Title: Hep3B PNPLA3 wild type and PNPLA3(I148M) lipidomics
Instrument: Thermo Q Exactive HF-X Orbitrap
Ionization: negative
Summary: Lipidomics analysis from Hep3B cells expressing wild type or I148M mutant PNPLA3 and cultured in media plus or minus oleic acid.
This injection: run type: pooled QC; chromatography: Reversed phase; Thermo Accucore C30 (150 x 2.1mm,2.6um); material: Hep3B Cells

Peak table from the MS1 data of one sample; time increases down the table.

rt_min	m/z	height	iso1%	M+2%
20.40	306.919	1.7e5	-	-
20.40	735.582	1.1e5	55	49
20.40	468.896	1.0e5	-	-
20.40	656.886	9.7e4	-	-
20.40	442.894	8.4e4	-	-
20.40	248.992	7.5e4	-	-
20.40	430.929	6.2e4	-	-
20.40	612.564	5.7e4	-	-
20.40	464.955	5.3e4	-	-
20.40	556.881	4.9e4	-	-
20.40	719.586	4.7e4	-	-
20.40	715.613	4.3e4	-	-
20.42	555.499	2.1e5	52	-
20.42	238.932	1.6e5	-	-
20.42	248.932	8.7e4	-	-
20.42	407.169	6.3e4	-	-
20.42	814.601	5.9e4	-	-
20.42	326.187	4.4e4	-	-
20.42	394.892	4.4e4	-	-
20.42	472.917	4.2e4	-	-
20.43	204.970	1.9e5	-	-
20.43	400.909	1.7e5	-	-
20.43	332.922	1.5e5	-	-
20.43	528.470	1.3e5	22	-
20.43	513.451	9.7e4	-	-
20.43	639.593	9.0e4	-	-
20.43	622.623	8.4e4	-	-
20.43	485.420	7.2e4	-	-
20.43	667.624	6.2e4	63	-
20.43	308.916	6.1e4	-	-
20.43	636.638	5.8e4	-	-
20.43	272.019	5.3e4	-	-
20.43	645.151	5.1e4	-	-
20.43	396.967	5.0e4	-	-
20.43	664.670	4.5e4	-	-
20.43	402.885	4.1e4	-	-
20.45	334.997	2.2e5	-	-
20.45	608.607	6.4e4	-	-
20.45	214.487	5.4e4	-	-
20.45	396.891	3.9e4	-	-
20.47	267.010	1.6e5	-	-
20.47	889.750	6.5e4	-	-
20.48	317.951	8.0e4	-	-
20.48	330.993	6.2e4	-	-
20.48	291.033	4.0e4	-	-
20.49	249.032	2.5e5	-	-
20.49	247.820	1.2e5	-	-
20.49	266.932	6.2e4	-	-
20.51	1029.873	7.0e4	-	-
20.51	762.603	6.2e4	-	-
20.52	504.937	2.6e5	-	-
20.52	588.898	1.1e5	-	-
20.52	202.939	5.8e4	-	-
20.52	368.889	5.5e4	-	-
20.52	367.961	5.4e4	-	-
20.52	303.914	5.0e4	-	-
20.52	488.893	4.3e4	-	-
20.52	436.877	4.3e4	-	-
20.52	369.965	4.2e4	-	-
20.54	527.467	2.8e5	-	-
20.54	583.531	1.8e5	45	-
20.54	250.109	1.3e5	-	-
20.54	367.907	1.1e5	-	-
20.54	609.558	7.2e4	-	-
20.54	473.282	5.2e4	-	-
20.54	695.655	4.7e4	56	-
20.54	503.881	4.3e4	-	-
20.56	248.885	1.9e5	-	-
20.56	1005.814	1.7e5	74	-
20.56	621.619	1.4e5	-	-
20.56	797.603	5.3e4	-	-
20.56	640.595	5.2e4	-	-
20.56	569.515	5.1e4	-	-
20.56	587.471	4.2e4	-	-
20.57	536.884	1.8e5	-	-
20.57	611.562	1.4e5	-	-
20.57	436.949	7.8e4	-	-
20.57	248.932	7.8e4	-	-
20.57	713.620	6.9e4	-	-
20.57	650.654	6.5e4	-	-
20.57	230.931	6.4e4	-	-
20.57	285.031	5.2e4	-	-
20.57	273.980	5.1e4	-	-
20.57	352.988	4.2e4	-	-
20.58	202.928	2.0e5	-	-
20.58	979.797	1.1e5	66	-
20.58	386.940	6.8e4	-	-
20.58	744.598	5.7e4	-	-
20.58	956.865	5.2e4	96	-
20.58	727.600	5.0e4	-	-
20.58	471.404	4.4e4	-	-
20.60	538.959	1.1e5	-	-
20.60	581.528	7.2e4	-	-
20.60	234.929	6.1e4	-	-
20.60	435.894	5.6e4	-	-
20.60	727.648	5.4e4	-	-
20.60	930.848	5.3e4	65	-
20.60	678.685	4.6e4	-	-
20.60	606.947	4.3e4	-	-
20.62	958.880	1.4e5	61	-
